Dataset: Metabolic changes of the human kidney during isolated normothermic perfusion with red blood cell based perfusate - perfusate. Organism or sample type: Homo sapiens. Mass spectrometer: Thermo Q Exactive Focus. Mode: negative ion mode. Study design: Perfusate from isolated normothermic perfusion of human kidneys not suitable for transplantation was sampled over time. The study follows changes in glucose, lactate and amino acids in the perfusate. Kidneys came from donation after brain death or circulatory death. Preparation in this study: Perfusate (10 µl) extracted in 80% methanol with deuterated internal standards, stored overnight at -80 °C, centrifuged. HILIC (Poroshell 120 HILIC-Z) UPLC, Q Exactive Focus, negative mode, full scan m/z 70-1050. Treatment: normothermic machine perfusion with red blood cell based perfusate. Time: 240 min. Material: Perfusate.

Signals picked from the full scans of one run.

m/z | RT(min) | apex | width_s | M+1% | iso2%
115.007 | 13.11 | 2.7e5 | 5 | - | -
293.926 | 13.11 | 3.8e4 | 2 | - | -
98.967 | 13.11 | 4.8e4 | 33 | - | -
167.987 | 13.11 | 2.9e4 | 16 | - | -
94.990 | 13.12 | 8.0e4 | 307 | - | -
111.000 | 13.12 | 5.8e4 | 28 | - | -
82.003 | 13.12 | 3.5e4 | 4 | - | -
185.154 | 13.12 | 3.0e4 | 2 | - | -
80.975 | 13.12 | 2.3e5 | 49 | - | -
141.063 | 13.12 | 1.3e5 | 3 | - | -
175.006 | 13.12 | 6.0e4 | 15 | - | -
76.979 | 13.12 | 5.0e4 | 6 | - | -
202.035 | 13.12 | 4.0e4 | 19 | - | -
177.982 | 13.12 | 3.3e4 | 2 | - | -
188.966 | 13.13 | 2.8e4 | 4 | - | -
224.096 | 13.13 | 6.1e4 | 399 | - | -
123.989 | 13.14 | 4.6e4 | 20 | - | -
130.087 | 13.15 | 7.9e4 | 339 | - | -
194.410 | 13.15 | 5.9e4 | 19 | - | -
178.963 | 13.15 | 3.7e4 | 4 | - | -
125.900 | 13.15 | 3.4e4 | 3 | - | -
329.030 | 13.15 | 5.6e4 | 49 | - | -
175.020 | 13.16 | 2.4e5 | 2 | - | -
207.014 | 13.16 | 4.4e4 | 21 | - | -
187.098 | 13.16 | 3.0e4 | 4 | - | -
403.832 | 13.16 | 2.8e4 | 32 | - | -
140.973 | 13.16 | 1.2e5 | 8 | - | -
200.953 | 13.16 | 1.0e5 | 340 | - | -
180.900 | 13.16 | 9.1e4 | 26 | - | -
98.972 | 13.17 | 4.0e4 | 4 | - | -
159.066 | 13.17 | 3.3e4 | 3 | - | -
83.033 | 13.18 | 3.7e4 | 6 | - | -
388.876 | 13.19 | 7.6e4 | 39 | - | -
214.910 | 13.19 | 3.1e4 | 16 | - | -
123.021 | 13.19 | 9.8e4 | 21 | - | -
174.012 | 13.19 | 6.0e4 | 349 | - | -
125.900 | 13.19 | 4.2e4 | 3 | - | -
145.050 | 13.19 | 3.2e4 | 5 | - | -
172.088 | 13.20 | 3.3e4 | 4 | - | -
85.029 | 13.20 | 5.7e4 | 151 | - | -
746.808 | 13.20 | 3.4e4 | 14 | - | -
76.970 | 13.21 | 5.2e4 | 7 | - | -
221.104 | 13.21 | 3.7e4 | 37 | - | -
115.007 | 13.22 | 2.7e5 | 10 | - | -
78.959 | 13.23 | 2.1e5 | 3 | - | -
175.023 | 13.23 | 5.1e4 | 3 | - | -
318.360 | 13.23 | 3.5e4 | 12 | - | -
173.282 | 13.24 | 3.2e4 | 17 | - | -
125.900 | 13.24 | 3.1e4 | 5 | - | -
103.003 | 13.24 | 7.3e4 | 131 | - | -
156.895 | 13.24 | 4.1e4 | 8 | - | -
201.122 | 13.25 | 3.3e4 | 4 | - | -
172.088 | 13.25 | 3.2e4 | 15 | - | -
162.960 | 13.25 | 3.2e4 | 2 | - | -
182.997 | 13.25 | 2.8e4 | 5 | - | -
88.988 | 13.25 | 2.4e5 | 153 | - | -
123.021 | 13.25 | 8.8e4 | 3 | - | -
196.982 | 13.25 | 2.8e4 | 5 | - | -
307.876 | 13.25 | 2.7e4 | 14 | - | -
174.905 | 13.26 | 5.0e4 | 4 | - | -
176.935 | 13.27 | 2.8e4 | 5 | - | -
467.047 | 13.28 | 8.1e4 | 24 | - | -
96.986 | 13.28 | 3.5e4 | 9 | - | -
232.915 | 13.28 | 2.8e4 | 6 | - | -
90.010 | 13.29 | 3.3e4 | 6 | - | -
407.838 | 13.30 | 3.0e4 | 5 | - | -
158.956 | 13.30 | 3.0e4 | 18 | - | -
119.070 | 13.30 | 4.3e4 | 12 | - | -
176.655 | 13.30 | 3.3e4 | 19 | - | -
173.281 | 13.30 | 3.1e4 | 9 | - | -
174.896 | 13.31 | 2.6e5 | 3 | - | -
256.948 | 13.32 | 5.4e4 | 3 | - | -
125.900 | 13.32 | 3.7e4 | 5 | - | -
174.894 | 13.33 | 2.5e5 | 2 | - | -
191.055 | 13.33 | 3.0e4 | 14 | - | -
151.061 | 13.33 | 3.0e4 | 8 | - | -
173.282 | 13.34 | 3.4e4 | 8 | - | -
119.000 | 13.34 | 5.1e4 | 12 | - | -
111.020 | 13.34 | 4.1e4 | 105 | - | -
115.007 | 13.35 | 2.6e5 | 9 | - | -
176.656 | 13.35 | 3.1e4 | 4 | - | -
256.947 | 13.36 | 5.6e4 | 70 | - | -
125.900 | 13.37 | 4.4e4 | 5 | - | -
444.032 | 13.39 | 2.5e5 | 317 | - | -
130.060 | 13.40 | 3.1e4 | 1 | - | -
235.923 | 13.40 | 3.0e4 | 5 | - | -
76.970 | 13.42 | 5.1e4 | 10 | - | -
125.900 | 13.43 | 3.8e4 | 4 | - | -
185.118 | 13.43 | 2.9e4 | 5 | - | -
351.923 | 13.43 | 2.0e5 | 130 | - | -
464.036 | 13.43 | 1.6e5 | 360 | - | -
174.899 | 13.43 | 7.2e4 | 5 | - | -
175.018 | 13.44 | 2.7e5 | 9 | - | -
174.907 | 13.44 | 6.3e4 | 9 | - | -
78.958 | 13.45 | 1.8e5 | 1 | - | -
196.914 | 13.45 | 5.1e4 | 52 | - | -
145.050 | 13.45 | 2.9e4 | 13 | - | -
119.069 | 13.47 | 5.2e4 | 8 | - | -
199.957 | 13.47 | 3.7e4 | 30 | - | -
358.905 | 13.47 | 3.6e4 | 6 | - | -
151.061 | 13.47 | 3.5e4 | 3 | - | -
156.893 | 13.48 | 4.1e4 | 30 | - | -
724.827 | 13.48 | 3.0e4 | 8 | - | -
140.972 | 13.48 | 5.0e4 | 2 | - | -
115.007 | 13.49 | 2.6e5 | 7 | - | -
125.900 | 13.49 | 3.6e4 | 1 | - | -
119.070 | 13.50 | 4.2e4 | 2 | - | -
174.895 | 13.52 | 2.6e5 | 6 | - | -
175.017 | 13.53 | 2.4e5 | 3 | - | -
151.040 | 13.53 | 3.9e4 | 7 | - | -
125.900 | 13.54 | 3.5e4 | 4 | - | -
149.108 | 13.54 | 3.1e4 | 23 | - | -
151.061 | 13.54 | 2.8e4 | 6 | - | -
352.924 | 13.56 | 1.8e5 | 148 | - | -
141.062 | 13.56 | 4.6e4 | 6 | - | -
154.965 | 13.56 | 3.6e4 | 59 | - | -
173.282 | 13.56 | 2.9e4 | 38 | - | -
176.655 | 13.56 | 2.9e4 | 8 | - | -
78.958 | 13.57 | 2.7e5 | 6 | - | -
159.077 | 13.57 | 2.9e4 | 2 | - | -
125.900 | 13.58 | 4.7e4 | 4 | - | -
76.979 | 13.58 | 3.2e4 | 6 | - | -
201.123 | 13.58 | 2.9e4 | 27 | - | -
156.895 | 13.59 | 3.4e4 | 6 | - | -
175.022 | 13.60 | 4.4e4 | 8 | - | -
76.970 | 13.61 | 5.9e4 | 4 | - | -
175.016 | 13.62 | 2.0e5 | 5 | - | -
76.979 | 13.63 | 3.4e4 | 2 | - | -
185.154 | 13.63 | 3.3e4 | 220 | - | -
119.000 | 13.64 | 5.0e4 | 28 | - | -
140.972 | 13.64 | 4.3e4 | 4 | - | -
406.840 | 13.64 | 3.5e4 | 8 | - | -
293.176 | 13.64 | 2.7e4 | 4 | - | -
445.034 | 13.65 | 3.9e4 | 8 | - | -
141.063 | 13.65 | 3.7e4 | 4 | - | -
125.900 | 13.66 | 3.5e4 | 2 | - | -
187.097 | 13.66 | 3.1e4 | 10 | - | -
115.007 | 13.66 | 2.4e5 | 7 | - | -
119.070 | 13.66 | 3.8e4 | 7 | - | -
638.005 | 13.67 | 7.9e4 | 192 | 18 | -
96.977 | 13.67 | 7.2e4 | 60 | - | -
315.253 | 13.67 | 2.9e4 | 15 | - | -
151.061 | 13.67 | 2.8e4 | 10 | - | -
174.893 | 13.69 | 2.2e5 | 9 | - | -
80.975 | 13.69 | 1.8e5 | 132 | - | -
125.900 | 13.69 | 3.7e4 | 3 | - | -
78.958 | 13.70 | 2.7e5 | 24 | - | -
172.088 | 13.70 | 3.0e4 | 28 | - | -
182.997 | 13.71 | 3.0e4 | 16 | - | -
176.655 | 13.71 | 2.8e4 | 11 | - | -
76.970 | 13.73 | 6.3e4 | 8 | - | -
115.007 | 13.74 | 2.5e5 | 5 | - | -
463.044 | 13.74 | 1.4e5 | 168 | - | -
175.006 | 13.75 | 4.2e4 | 20 | - | -
125.900 | 13.75 | 3.7e4 | 7 | - | -
115.007 | 13.78 | 2.7e5 | 33 | - | -
140.972 | 13.80 | 4.1e4 | 25 | - | -
76.979 | 13.81 | 3.2e4 | 8 | - | -
151.061 | 13.81 | 2.7e4 | 12 | - | -
123.022 | 13.81 | 1.0e5 | 224 | - | -
76.970 | 13.81 | 5.0e4 | 2 | - | -
156.895 | 13.81 | 3.5e4 | 26 | - | -
140.973 | 13.84 | 3.9e4 | 2 | - | -
174.892 | 13.84 | 1.6e5 | 1 | - | -
98.967 | 13.84 | 5.0e4 | 33 | - | -
175.023 | 13.85 | 3.2e4 | 3 | - | -
185.118 | 13.86 | 2.9e4 | 18 | - | -
76.979 | 13.88 | 2.7e4 | 7 | - | -
76.970 | 13.89 | 5.3e4 | 4 | - | -
76.979 | 13.89 | 3.0e4 | 5 | - | -
130.060 | 13.91 | 3.0e4 | 8 | - | -
125.900 | 13.91 | 4.3e4 | 8 | - | -
276.886 | 13.92 | 4.3e4 | 26 | - | -
174.899 | 13.93 | 6.7e4 | 22 | - | -
174.908 | 13.94 | 4.9e4 | 10 | - | -
187.098 | 13.94 | 3.1e4 | 14 | - | -
175.019 | 13.95 | 2.4e5 | 16 | - | -
78.959 | 13.96 | 2.4e5 | 21 | - | -
175.016 | 13.98 | 1.2e5 | 3 | - | -
174.896 | 13.99 | 2.5e5 | 6 | - | -
76.970 | 13.99 | 5.2e4 | 8 | - | -
159.078 | 13.99 | 2.8e4 | 5 | - | -
119.070 | 14.00 | 4.7e4 | 5 | - | -
141.062 | 14.01 | 3.9e4 | 18 | - | -
125.900 | 14.01 | 3.7e4 | 7 | - | -
175.020 | 14.02 | 1.7e5 | 1 | - | -
175.006 | 14.02 | 5.3e4 | 10 | - | -
76.979 | 14.02 | 3.0e4 | 4 | - | -
174.906 | 14.03 | 5.0e4 | 2 | - | -
117.056 | 14.03 | 3.5e4 | 99 | - | -
272.888 | 14.03 | 1.4e5 | 247 | - | -
78.958 | 14.04 | 2.6e5 | 7 | - | -
174.893 | 14.05 | 2.2e5 | 5 | - | -
252.944 | 14.06 | 3.1e4 | 78 | - | -
119.069 | 14.07 | 5.5e4 | 15 | - | -
191.055 | 14.08 | 3.3e4 | 37 | - | -
175.020 | 14.09 | 1.9e5 | 5 | - | -
76.970 | 14.09 | 6.1e4 | 1 | - | -
305.875 | 14.09 | 5.2e4 | 5 | - | -
182.997 | 14.09 | 3.2e4 | 178 | - | -
